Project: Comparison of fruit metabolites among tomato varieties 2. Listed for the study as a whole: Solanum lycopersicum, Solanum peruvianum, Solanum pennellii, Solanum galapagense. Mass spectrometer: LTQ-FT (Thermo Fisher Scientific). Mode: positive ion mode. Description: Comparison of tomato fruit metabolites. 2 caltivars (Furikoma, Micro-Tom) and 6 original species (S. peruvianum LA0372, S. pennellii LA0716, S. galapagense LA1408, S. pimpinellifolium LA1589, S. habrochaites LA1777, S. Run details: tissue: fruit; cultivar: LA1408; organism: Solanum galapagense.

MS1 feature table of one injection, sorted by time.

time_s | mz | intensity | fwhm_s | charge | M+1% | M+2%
2771 | 273.076 | 1.2e4 | 18 | - | - | -
2771 | 541.615 | 1.1e4 | 9 | - | - | -
2773 | 540.604 | 1.3e4 | 39 | - | - | -
2773 | 378.020 | 6.9e3 | 67 | - | - | -
2773 | 235.175 | 6.8e3 | 24 | - | - | -
2775 | 788.548 | 9.8e3 | 30 | - | - | -
2777 | 414.322 | 1.4e4 | 14 | - | - | -
2777 | 1254.543 | 1.1e4 | 16 | - | - | -
2779 | 810.939 | 7.2e3 | 41 | - | - | -
2780 | 786.577 | 9.1e3 | 22 | - | - | -
2780 | 223.394 | 8.4e3 | 20 | - | - | -
2782 | 379.040 | 7.4e4 | 9 | - | - | -
2782 | 541.618 | 8.8e3 | 12 | - | - | -
2786 | 327.272 | 1.2e4 | 50 | - | - | -
2786 | 1102.665 | 8.5e3 | 27 | - | - | -
2786 | 376.050 | 7.0e3 | 14 | - | - | -
2786 | 376.023 | 5.7e3 | 32 | - | - | -
2787 | 308.001 | 2.5e4 | 25 | - | - | -
2789 | 235.179 | 8.0e4 | 30 | - | - | -
2791 | 1392.867 | 1.3e4 | 38 | 1 | 71 | -
2793 | 1132.743 | 9.0e3 | 11 | - | - | -
2796 | 785.621 | 6.6e3 | 34 | - | - | -
2798 | 381.036 | 2.7e4 | 32 | - | - | -
2798 | 266.233 | 1.7e4 | 45 | - | - | -
2798 | 1253.538 | 1.4e4 | 39 | - | - | -
2798 | 610.298 | 1.2e4 | 12 | - | - | -
2798 | 818.916 | 1.0e4 | 14 | - | - | -
2798 | 541.617 | 9.5e3 | 13 | - | - | -
2800 | 717.512 | 1.4e4 | 36 | - | - | -
2800 | 611.276 | 7.0e3 | 41 | - | - | -
2802 | 716.539 | 1.4e4 | 32 | - | - | -
2802 | 786.577 | 1.0e4 | 25 | - | - | -
2802 | 1118.688 | 7.7e3 | 16 | - | - | -
2802 | 309.995 | 7.0e3 | 54 | - | - | -
2802 | 540.956 | 6.4e3 | 11 | - | - | -
2802 | 1125.644 | 5.9e3 | 14 | - | - | -
2804 | 470.358 | 1.5e4 | 37 | - | - | -
2805 | 235.176 | 1.1e4 | 25 | - | - | -
2807 | 712.522 | 1.2e4 | 32 | 1 | 53 | -
2811 | 1254.539 | 1.3e4 | 22 | - | - | -
2811 | 610.298 | 1.2e4 | 13 | - | - | -
2811 | 705.496 | 1.1e4 | 9 | - | - | -
2811 | 1126.692 | 8.7e3 | 9 | - | - | -
2811 | 726.362 | 8.5e3 | 13 | - | - | -
2814 | 541.283 | 3.3e4 | 13 | - | - | -
2814 | 784.557 | 3.0e4 | 13 | - | - | -
2814 | 811.402 | 1.4e4 | 45 | - | - | -
2814 | 609.241 | 9.1e3 | 52 | - | - | -
2814 | 382.026 | 6.5e3 | 30 | - | - | -
2816 | 309.998 | 2.6e4 | 94 | - | - | -
2816 | 381.036 | 2.6e4 | 18 | - | - | -
2816 | 266.233 | 1.6e4 | 9 | - | - | -
2818 | 308.001 | 2.7e4 | 37 | - | - | -
2818 | 1123.720 | 9.8e3 | 23 | - | - | -
2818 | 811.608 | 8.8e3 | 9 | - | - | -
2820 | 403.234 | 5.9e4 | 11 | 1 | 25 | -
2822 | 673.483 | 1.2e4 | 14 | - | - | -
2822 | 403.229 | 1.1e4 | 9 | - | - | -
2822 | 236.187 | 5.7e3 | 16 | - | - | -
2823 | 1159.757 | 8.5e3 | 10 | - | - | -
2828 | 1126.691 | 9.8e3 | 9 | - | - | -
2828 | 1123.603 | 6.0e3 | 15 | - | - | -
2830 | 308.001 | 2.2e4 | 10 | - | - | -
2830 | 540.956 | 6.7e3 | 27 | - | - | -
2832 | 705.497 | 3.0e4 | 13 | 1 | 47 | -
2832 | 810.383 | 1.3e4 | 21 | - | - | -
2832 | 716.550 | 1.1e4 | 89 | - | - | -
2832 | 345.283 | 9.7e3 | 17 | - | - | -
2832 | 237.187 | 9.5e3 | 13 | - | - | -
2832 | 717.500 | 8.3e3 | 14 | - | - | -
2832 | 810.938 | 7.0e3 | 25 | - | - | -
2833 | 482.326 | 1.5e4 | 15 | - | - | -
2835 | 722.524 | 1.6e4 | 10 | - | - | -
2835 | 758.553 | 7.6e3 | 17 | - | - | -
2837 | 785.560 | 1.1e4 | 12 | - | - | -
2837 | 376.050 | 4.6e3 | 20 | - | - | -
2838 | 327.272 | 1.3e4 | 31 | - | - | -
2838 | 380.037 | 1.3e4 | 19 | - | - | -
2840 | 718.532 | 2.9e4 | 106 | - | - | -
2842 | 427.388 | 7.0e3 | 24 | - | - | -
2842 | 1120.731 | 6.9e3 | 10 | - | - | -
2844 | 381.036 | 2.7e4 | 24 | - | - | -
2844 | 716.539 | 1.8e4 | 60 | - | - | -
2844 | 380.042 | 8.9e3 | 60 | - | - | -
2844 | 611.277 | 8.5e3 | 29 | - | - | -
2844 | 1124.723 | 6.9e3 | 17 | - | - | -
2845 | 311.995 | 1.1e4 | 29 | - | - | -
2847 | 308.001 | 2.9e4 | 24 | - | - | -
2847 | 540.604 | 1.3e4 | 57 | - | - | -
2847 | 1254.534 | 1.1e4 | 17 | - | - | -
2847 | 1140.620 | 1.0e4 | 19 | - | - | -
2847 | 610.296 | 9.5e3 | 17 | - | - | -
2849 | 716.508 | 4.1e4 | 129 | - | - | -
2849 | 553.263 | 1.2e4 | 10 | - | - | -
2849 | 609.243 | 5.7e3 | 14 | - | - | -
2850 | 427.394 | 4.1e4 | 32 | 1 | 33 | -
2850 | 381.036 | 2.7e4 | 34 | - | - | -
2850 | 249.206 | 1.5e4 | 95 | - | - | -
2850 | 818.915 | 1.0e4 | 27 | - | - | -
2850 | 810.436 | 9.7e3 | 34 | - | - | -
